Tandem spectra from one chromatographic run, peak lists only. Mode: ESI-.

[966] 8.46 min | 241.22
[
241.22 1.00
]

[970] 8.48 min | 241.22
[
241.22 1.00
]

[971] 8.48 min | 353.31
[
353.29 0.17
353.31 1.00
]

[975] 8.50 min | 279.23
[
279.23 1.00
]

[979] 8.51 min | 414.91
[
126.91 0.82
414.91 1.00
]

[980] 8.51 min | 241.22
[
241.22 1.00
]

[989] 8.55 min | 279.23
[
262.22 0.02
279.23 1.00
]

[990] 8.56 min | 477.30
[
477.30 1.00
]

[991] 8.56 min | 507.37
[
284.26 0.21
507.32 0.27
507.37 1.00
]

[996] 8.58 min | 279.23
[
279.23 1.00
]

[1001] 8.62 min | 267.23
[
206.16 0.69
267.23 1.00
]

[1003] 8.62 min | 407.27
[
389.26 1.00
390.26 0.10
391.25 0.14
407.26 0.28
]

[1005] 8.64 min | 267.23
[
267.23 1.00
]

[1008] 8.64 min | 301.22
[
241.22 0.14
301.22 1.00
]

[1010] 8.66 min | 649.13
[
126.91 0.18
255.23 0.39
611.15 0.36
613.15 0.27
614.16 0.21
647.13 0.45
649.13 1.00
]

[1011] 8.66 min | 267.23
[
100.90 0.27
267.23 1.00
]

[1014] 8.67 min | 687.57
[
126.90 0.89
279.23 0.24
312.29 0.28
641.57 1.00
642.57 0.21
]

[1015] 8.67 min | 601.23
[
124.93 0.52
126.90 1.00
126.92 0.51
269.25 0.55
271.22 0.23
271.23 0.22
527.19 0.23
]

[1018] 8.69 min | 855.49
[
126.90 0.41
301.22 0.16
855.49 1.00
]

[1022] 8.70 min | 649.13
[
100.33 0.20
491.32 0.17
647.14 0.30
649.13 1.00
]

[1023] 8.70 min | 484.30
[
189.02 0.15
309.17 0.28
312.29 1.00
313.30 0.30
]

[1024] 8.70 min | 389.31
[
329.29 1.00
]

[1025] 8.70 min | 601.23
[
124.92 0.31
126.91 1.00
126.92 0.68
271.23 0.37
536.36 0.14
]

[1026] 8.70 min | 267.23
[
267.23 1.00
]

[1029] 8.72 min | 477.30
[
477.30 1.00
477.36 0.71
]

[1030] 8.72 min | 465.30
[
389.26 0.33
406.29 0.06
407.26 0.80
465.30 1.00
]

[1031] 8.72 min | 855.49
[
126.91 0.11
214.83 0.13
298.16 0.11
301.22 0.13
491.32 0.13
855.49 1.00
]

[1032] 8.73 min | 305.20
[
163.08 0.10
166.05 0.09
219.09 1.00
220.09 0.15
220.09 0.15
289.17 0.43
290.18 0.09
305.20 0.36
]

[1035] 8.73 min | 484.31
[
312.29 1.00
313.29 0.37
]

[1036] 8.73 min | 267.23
[
267.23 1.00
]

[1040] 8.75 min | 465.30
[
389.25 0.27
405.29 0.04
407.27 0.77
407.29 0.04
465.30 1.00
]

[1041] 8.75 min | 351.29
[
210.18 0.08
219.08 0.17
219.09 0.16
305.20 0.25
306.20 0.12
334.31 0.30
351.29 1.00
]

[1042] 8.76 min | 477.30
[
116.93 0.15
477.30 1.00
477.36 0.44
477.41 0.14
]

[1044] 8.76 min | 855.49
[
126.90 0.13
233.15 0.11
301.22 0.08
491.31 0.11
491.32 0.09
853.47 0.19
855.49 1.00
]

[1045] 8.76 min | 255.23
[
255.23 1.00
]

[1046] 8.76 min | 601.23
[
124.92 1.00
126.90 0.95
126.92 0.60
229.27 0.15
268.23 0.15
269.25 0.44
271.23 0.23
]

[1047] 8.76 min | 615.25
[
126.90 0.58
140.94 1.00
141.05 0.32
219.06 0.35
255.23 0.34
305.20 0.42
531.37 0.44
]

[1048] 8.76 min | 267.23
[
267.23 1.00
]

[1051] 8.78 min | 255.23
[
254.22 0.14
255.23 1.00
]

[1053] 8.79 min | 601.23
[
124.92 0.78
126.91 1.00
126.92 0.98
268.23 0.17
269.25 0.40
271.23 0.30
]

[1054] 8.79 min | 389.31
[
329.29 1.00
]

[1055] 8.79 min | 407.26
[
389.26 1.00
390.26 0.52
407.26 0.67
]

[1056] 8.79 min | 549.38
[
172.85 0.21
174.84 0.16
227.20 0.17
229.18 1.00
319.19 0.84
]

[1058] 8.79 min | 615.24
[
126.90 0.93
306.20 0.53
601.45 1.00
]

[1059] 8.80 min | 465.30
[
136.08 0.07
389.25 0.30
407.27 1.00
408.27 0.04
465.30 0.41
]

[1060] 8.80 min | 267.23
[
267.23 1.00
]

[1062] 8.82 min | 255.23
[
255.23 1.00
]

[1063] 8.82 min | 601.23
[
124.92 0.58
126.90 1.00
126.92 0.28
269.25 0.27
271.23 0.29
535.36 0.29
]

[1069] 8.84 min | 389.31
[
255.24 1.00
]

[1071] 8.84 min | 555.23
[
227.20 1.00
]

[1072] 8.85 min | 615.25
[
126.91 1.00
138.94 0.83
140.94 0.63
]

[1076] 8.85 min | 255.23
[
255.23 1.00
]

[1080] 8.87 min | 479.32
[
389.28 0.05
441.31 0.06
477.36 0.05
479.32 1.00
]

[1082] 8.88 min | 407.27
[
389.25 1.00
390.26 0.26
391.25 0.13
407.26 0.35
]

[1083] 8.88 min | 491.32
[
404.85 0.16
491.32 1.00
]

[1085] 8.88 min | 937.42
[
126.91 0.31
935.42 0.63
937.42 1.00
]

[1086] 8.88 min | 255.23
[
255.23 1.00
]

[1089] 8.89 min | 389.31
[
389.31 1.00
]

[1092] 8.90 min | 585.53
[
255.23 1.00
256.24 0.16
]

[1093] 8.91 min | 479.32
[
479.32 1.00
]

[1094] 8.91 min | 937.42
[
254.09 0.10
808.46 0.08
855.49 0.15
935.42 0.42
937.42 1.00
]

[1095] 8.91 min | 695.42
[
161.08 0.73
235.08 0.13
255.23 1.00
256.24 0.20
397.17 0.48
491.33 0.13
492.33 0.09
]

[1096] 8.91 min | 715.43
[
161.04 0.06
163.08 0.15
181.09 1.00
253.09 0.10
255.23 0.39
417.17 0.24
491.32 0.23
655.41 0.17
656.41 0.07
]

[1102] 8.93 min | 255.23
[
237.22 0.01
255.23 1.00
]

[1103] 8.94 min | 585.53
[
255.23 1.00
256.24 0.15
]

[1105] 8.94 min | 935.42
[
126.91 0.19
935.42 1.00
]

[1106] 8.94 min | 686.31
[
100.93 0.06
126.90 1.00
167.07 0.05
313.29 0.05
641.57 0.19
641.59 0.05
642.57 0.06
686.50 0.09
]

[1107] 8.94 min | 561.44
[
255.23 1.00
256.24 0.18
333.21 0.07
]

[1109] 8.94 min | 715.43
[
126.91 0.16
137.10 0.18
179.05 0.19
181.09 1.00
182.09 0.12
253.09 0.54
255.23 0.91
417.18 0.13
471.29 0.13
486.93 0.14
491.32 0.14
655.40 0.36
]

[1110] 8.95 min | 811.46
[
255.23 1.00
256.24 0.08
]

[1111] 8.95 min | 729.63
[
126.90 0.04
255.23 1.00
256.24 0.16
]

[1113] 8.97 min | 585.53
[
255.23 1.00
256.24 0.14
]

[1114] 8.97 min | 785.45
[
126.90 0.29
785.45 1.00
]

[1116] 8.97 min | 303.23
[
255.23 0.12
256.24 1.00
257.24 0.18
258.24 0.08
273.19 0.11
303.23 0.83
]

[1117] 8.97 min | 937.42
[
126.90 0.16
855.49 0.26
935.42 0.68
937.42 1.00
]

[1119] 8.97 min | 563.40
[
229.18 0.32
243.20 0.10
249.18 0.06
255.23 1.00
256.24 0.30
333.19 0.07
333.20 0.11
333.21 0.12
334.22 0.11
349.21 0.08
563.40 0.10
]

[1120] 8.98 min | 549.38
[
229.18 1.00
230.18 0.19
319.19 0.21
549.39 0.10
]

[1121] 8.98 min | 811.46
[
255.23 1.00
256.24 0.12
]

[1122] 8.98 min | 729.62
[
126.91 0.08
255.23 1.00
256.24 0.16
473.38 0.05
]

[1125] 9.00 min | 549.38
[
229.18 1.00
230.18 0.06
319.20 0.18
549.36 0.05
549.38 0.10
]

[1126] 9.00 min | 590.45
[
255.24 0.37
256.23 0.25
257.24 0.14
259.24 0.18
499.73 0.20
588.42 0.14
590.45 1.00
]

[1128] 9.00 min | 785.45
[
126.91 0.21
785.45 1.00
785.67 0.14
]

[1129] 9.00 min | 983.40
[
126.90 0.74
983.37 0.18
983.40 1.00
]

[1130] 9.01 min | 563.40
[
126.91 0.11
229.18 0.32
243.20 0.26
255.23 1.00
256.24 0.29
319.19 0.14
333.21 0.19
563.40 0.14
]

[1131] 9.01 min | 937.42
[
116.93 0.15
126.91 0.14
855.50 0.16
935.42 1.00
937.42 0.99
]

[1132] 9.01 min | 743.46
[
126.90 0.38
255.23 0.36
743.45 1.00
]

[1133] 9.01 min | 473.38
[
473.39 1.00
]

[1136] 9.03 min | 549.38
[
124.92 0.04
215.17 0.04
229.18 1.00
230.18 0.13
319.20 0.12
549.38 0.07
]

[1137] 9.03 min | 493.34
[
255.23 0.19
363.18 0.17
417.28 0.11
433.26 0.17
493.33 1.00
]

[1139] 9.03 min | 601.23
[
124.92 0.92
126.90 1.00
126.92 0.72
255.23 0.12
269.25 0.13
271.23 0.14
535.35 0.10
]

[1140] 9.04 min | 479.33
[
110.98 0.19
110.99 1.00
389.26 0.21
479.33 0.59
]

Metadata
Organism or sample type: Asparagopsis taxiformis
Instrument: Bruker timsTOF
Preparation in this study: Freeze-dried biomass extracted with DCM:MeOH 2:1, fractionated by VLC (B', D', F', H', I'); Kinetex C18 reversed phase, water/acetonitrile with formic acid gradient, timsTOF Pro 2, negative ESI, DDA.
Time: Summer
Sampling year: 2022
Material: gametophyte thalli
Sample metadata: temp: 24; site: Shikmona
Study: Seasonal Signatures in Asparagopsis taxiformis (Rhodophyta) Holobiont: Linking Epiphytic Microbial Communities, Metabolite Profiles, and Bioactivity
